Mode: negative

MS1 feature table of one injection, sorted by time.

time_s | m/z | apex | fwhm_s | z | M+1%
460 | 160.847 | 1.1e1 | 3 | - | -
461 | 548.093 | 5.1e0 | 3 | - | -
461 | 165.904 | 4.1e0 | 11 | - | -
461 | 125.928 | 1.1e1 | 4 | - | -
462 | 118.942 | 6.1e0 | 6 | - | -
462 | 135.899 | 1.2e1 | 10 | - | -
462 | 162.979 | 1.0e1 | 4 | - | -
463 | 206.967 | 2.0e1 | 2 | - | -
463 | 117.931 | 1.6e1 | 9 | - | -
463 | 145.938 | 9.1e0 | 7 | - | -
464 | 161.864 | 6.3e0 | 5 | - | -
464 | 143.985 | 6.1e0 | 4 | - | -
465 | 127.872 | 1.7e1 | 19 | - | -
465 | 159.868 | 7.1e0 | 4 | - | -
466 | 101.940 | 1.2e1 | 4 | - | -
467 | 146.937 | 2.2e1 | 7 | - | -
467 | 603.319 | 5.1e0 | 10 | - | -
467 | 188.860 | 5.1e0 | 3 | - | -
468 | 170.838 | 5.1e0 | 4 | - | -
468 | 263.853 | 5.1e0 | 5 | - | -
468 | 141.869 | 6.1e0 | 4 | - | -
468 | 159.881 | 5.1e0 | 3 | - | -
469 | 174.882 | 1.0e1 | 4 | - | -
469 | 146.940 | 1.9e1 | 4 | - | -
469 | 145.928 | 1.4e1 | 4 | - | -
469 | 161.903 | 4.1e0 | 5 | - | -
470 | 117.926 | 2.1e1 | 8 | - | -
470 | 160.840 | 7.1e0 | 7 | - | -
470 | 162.836 | 8.1e0 | 6 | - | -
470 | 187.983 | 4.9e0 | 4 | - | -
471 | 102.949 | 2.6e1 | 5 | - | -
471 | 144.921 | 2.0e1 | 6 | - | -
472 | 218.866 | 8.1e0 | 6 | - | -
472 | 123.904 | 7.1e0 | 7 | - | -
472 | 135.905 | 6.1e0 | 6 | - | -
472 | 216.855 | 5.7e0 | 3 | - | -
472 | 195.812 | 5.2e0 | 5 | - | -
473 | 562.100 | 1.4e1 | 5 | - | -
473 | 198.865 | 4.1e0 | 5 | - | -
474 | 117.930 | 2.3e1 | 7 | - | -
474 | 134.893 | 1.3e1 | 6 | - | -
475 | 100.931 | 1.9e1 | 9 | - | -
475 | 531.285 | 8.1e0 | 5 | - | -
475 | 183.017 | 1.4e1 | 8 | - | -
475 | 128.927 | 4.4e0 | 5 | - | -
476 | 187.857 | 8.1e0 | 6 | - | -
476 | 122.897 | 5.1e0 | 3 | - | -
476 | 101.927 | 4.1e0 | 5 | - | -
476 | 161.895 | 3.0e0 | 3 | - | -
477 | 103.923 | 1.7e1 | 6 | - | -
477 | 145.933 | 1.3e1 | 4 | - | -
477 | 102.949 | 2.3e1 | 2 | - | -
477 | 144.923 | 1.5e1 | 6 | - | -
477 | 146.937 | 1.3e1 | 7 | - | -
477 | 178.976 | 8.7e0 | 7 | - | -
478 | 143.988 | 3.0e0 | 5 | - | -
479 | 125.873 | 2.9e1 | 16 | - | -
479 | 206.973 | 1.8e1 | 11 | - | -
479 | 563.104 | 3.2e1 | 15 | - | -
480 | 134.898 | 1.5e1 | 6 | - | -
480 | 162.838 | 8.1e0 | 6 | - | -
480 | 101.943 | 6.1e0 | 10 | - | -
481 | 562.102 | 3.8e1 | 4 | - | -
481 | 190.930 | 8.1e0 | 5 | - | -
481 | 215.869 | 7.1e0 | 3 | - | -
481 | 469.778 | 4.1e0 | 3 | - | -
482 | 564.106 | 1.1e1 | 6 | - | -
483 | 125.876 | 3.4e1 | 4 | - | -
483 | 169.890 | 5.8e0 | 4 | - | -
483 | 143.863 | 4.1e0 | 5 | - | -
483 | 162.988 | 9.6e0 | 6 | - | -
484 | 102.950 | 2.8e1 | 9 | - | -
484 | 123.905 | 7.7e0 | 4 | - | -
484 | 178.976 | 7.1e0 | 6 | - | -
484 | 533.125 | 5.6e0 | 4 | - | -
484 | 150.907 | 3.0e0 | 3 | - | -
485 | 115.921 | 3.7e1 | 60 | - | -
485 | 144.920 | 1.6e1 | 3 | - | -
485 | 162.983 | 1.1e1 | 6 | - | -
485 | 118.942 | 8.5e0 | 5 | - | -
485 | 122.894 | 8.1e0 | 7 | - | -
486 | 103.919 | 1.4e1 | 6 | - | -
486 | 174.880 | 1.1e1 | 5 | - | -
486 | 118.992 | 5.1e0 | 3 | - | -
486 | 157.861 | 4.1e0 | 7 | - | -
487 | 557.310 | 7.1e0 | 8 | - | -
487 | 190.930 | 6.5e0 | 6 | - | -
487 | 190.870 | 5.1e0 | 5 | - | -
488 | 114.935 | 1.3e1 | 4 | - | -
488 | 122.894 | 8.1e0 | 7 | - | -
488 | 262.854 | 1.2e1 | 4 | - | -
488 | 162.839 | 9.2e0 | 4 | - | -
488 | 137.898 | 5.1e0 | 3 | - | -
489 | 195.813 | 7.1e0 | 5 | - | -
489 | 207.838 | 5.1e0 | 5 | - | -
490 | 183.015 | 1.1e1 | 6 | - | -
491 | 137.010 | 4.1e1 | 4 | - | -
491 | 134.985 | 1.0e1 | 6 | - | -
492 | 162.842 | 9.2e0 | 5 | - | -
492 | 114.950 | 4.1e0 | 4 | - | -
493 | 217.863 | 1.2e1 | 4 | - | -
494 | 187.848 | 7.1e0 | 5 | - | -
495 | 562.093 | 1.9e1 | 8 | - | -
495 | 114.938 | 1.4e1 | 9 | - | -
495 | 146.938 | 1.4e1 | 6 | - | -
495 | 102.947 | 2.3e1 | 9 | - | -
495 | 117.929 | 2.2e1 | 10 | - | -
495 | 125.930 | 1.1e1 | 9 | - | -
495 | 162.988 | 9.1e0 | 5 | - | -
495 | 136.896 | 6.1e0 | 10 | - | -
495 | 163.853 | 6.1e0 | 4 | - | -
496 | 159.874 | 7.8e0 | 3 | - | -
496 | 118.993 | 9.6e0 | 2 | - | -
496 | 134.989 | 9.1e0 | 4 | - | -
497 | 178.983 | 8.1e0 | 4 | - | -
497 | 162.836 | 1.1e1 | 5 | - | -
498 | 160.842 | 1.2e1 | 4 | - | -
499 | 103.921 | 1.7e1 | 12 | - | -
499 | 262.866 | 1.0e1 | 5 | - | -
499 | 183.014 | 9.1e0 | 3 | - | -
499 | 190.929 | 8.5e0 | 5 | - | -
500 | 118.927 | 6.1e0 | 4 | - | -
501 | 102.947 | 2.9e1 | 4 | - | -
501 | 146.939 | 1.5e1 | 8 | - | -
501 | 172.832 | 8.1e0 | 6 | - | -
501 | 141.870 | 6.1e0 | 12 | - | -
501 | 112.983 | 6.1e0 | 4 | - | -
501 | 217.863 | 1.1e1 | 4 | - | -
501 | 225.896 | 4.1e0 | 4 | - | -
502 | 173.873 | 1.5e1 | 4 | - | -
502 | 183.017 | 1.7e1 | 5 | - | -
503 | 117.928 | 2.3e1 | 16 | - | -
503 | 127.870 | 1.9e1 | 11 | - | -
503 | 134.987 | 1.2e1 | 5 | - | -
504 | 144.923 | 1.8e1 | 6 | - | -
504 | 101.936 | 8.0e0 | 2 | - | -
505 | 128.924 | 4.1e0 | 4 | - | -
505 | 199.855 | 8.1e0 | 3 | - | -
506 | 141.865 | 6.1e0 | 3 | - | -
506 | 102.949 | 2.8e1 | 8 | - | -
506 | 159.870 | 7.5e0 | 5 | - | -
506 | 118.990 | 6.1e0 | 6 | - | -
507 | 197.806 | 9.1e0 | 6 | - | -
507 | 189.863 | 7.1e0 | 3 | - | -
507 | 174.875 | 1.1e1 | 6 | - | -
508 | 114.931 | 1.3e1 | 6 | - | -
508 | 170.836 | 8.1e0 | 5 | - | -
509 | 206.972 | 1.7e1 | 9 | - | -
510 | 127.875 | 2.5e1 | 4 | - | -
510 | 160.846 | 1.3e1 | 6 | - | -
511 | 129.871 | 4.1e0 | 3 | - | -
511 | 165.893 | 3.0e0 | 5 | - | -
511 | 101.936 | 9.8e0 | 6 | - | -
511 | 169.870 | 3.1e0 | 4 | - | -
512 | 272.801 | 8.1e0 | 2 | - | -
512 | 118.996 | 8.1e0 | 6 | - | -
512 | 122.897 | 6.9e0 | 4 | - | -
512 | 190.929 | 6.3e0 | 3 | - | -
512 | 137.010 | 3.8e1 | 21 | - | -
512 | 215.867 | 8.1e0 | 11 | - | -
512 | 161.931 | 2.0e0 | 5 | - | -
513 | 205.840 | 9.1e0 | 5 | - | -
513 | 649.183 | 3.0e0 | 4 | - | -
514 | 145.927 | 1.1e1 | 4 | - | -
514 | 126.887 | 3.0e0 | 6 | - | -
516 | 146.942 | 1.5e1 | 7 | - | -
516 | 134.990 | 1.0e1 | 8 | - | -
516 | 101.927 | 7.1e0 | 3 | - | -
516 | 405.281 | 4.1e0 | 5 | - | -
516 | 513.277 | 3.0e0 | 3 | - | -
516 | 475.800 | 4.1e0 | 3 | - | -
516 | 104.928 | 3.0e0 | 6 | - | -
517 | 102.951 | 2.7e1 | 9 | - | -
517 | 153.869 | 5.8e0 | 7 | - | -
518 | 217.867 | 8.1e0 | 4 | - | -
518 | 170.834 | 7.1e0 | 5 | - | -
519 | 144.914 | 1.5e1 | 6 | - | -
519 | 199.846 | 1.1e1 | 2 | - | -
519 | 167.879 | 3.0e0 | 7 | - | -
520 | 183.018 | 1.5e1 | 6 | - | -
520 | 206.903 | 3.0e0 | 3 | - | -
520 | 125.875 | 3.1e1 | 28 | - | -
520 | 151.871 | 5.1e0 | 5 | - | -
520 | 469.776 | 5.1e0 | 4 | - | -
521 | 128.937 | 3.0e0 | 6 | - | -
521 | 162.986 | 1.1e1 | 4 | - | -
521 | 178.979 | 8.1e0 | 5 | - | -
522 | 118.931 | 1.1e1 | 3 | - | -
522 | 189.867 | 6.3e0 | 3 | - | -
522 | 187.853 | 6.1e0 | 4 | - | -
523 | 172.831 | 8.6e0 | 7 | - | -
523 | 197.802 | 7.1e0 | 5 | - | -
523 | 190.922 | 5.1e0 | 4 | - | -
524 | 162.843 | 1.3e1 | 4 | - | -
524 | 112.983 | 6.1e0 | 6 | - | -
524 | 1133.365 | 2.0e0 | 5 | - | -
525 | 160.905 | 3.0e0 | 5 | - | -
525 | 218.863 | 9.8e0 | 4 | - | -
525 | 178.974 | 8.1e0 | 7 | - | -
525 | 104.928 | 5.1e0 | 5 | - | -
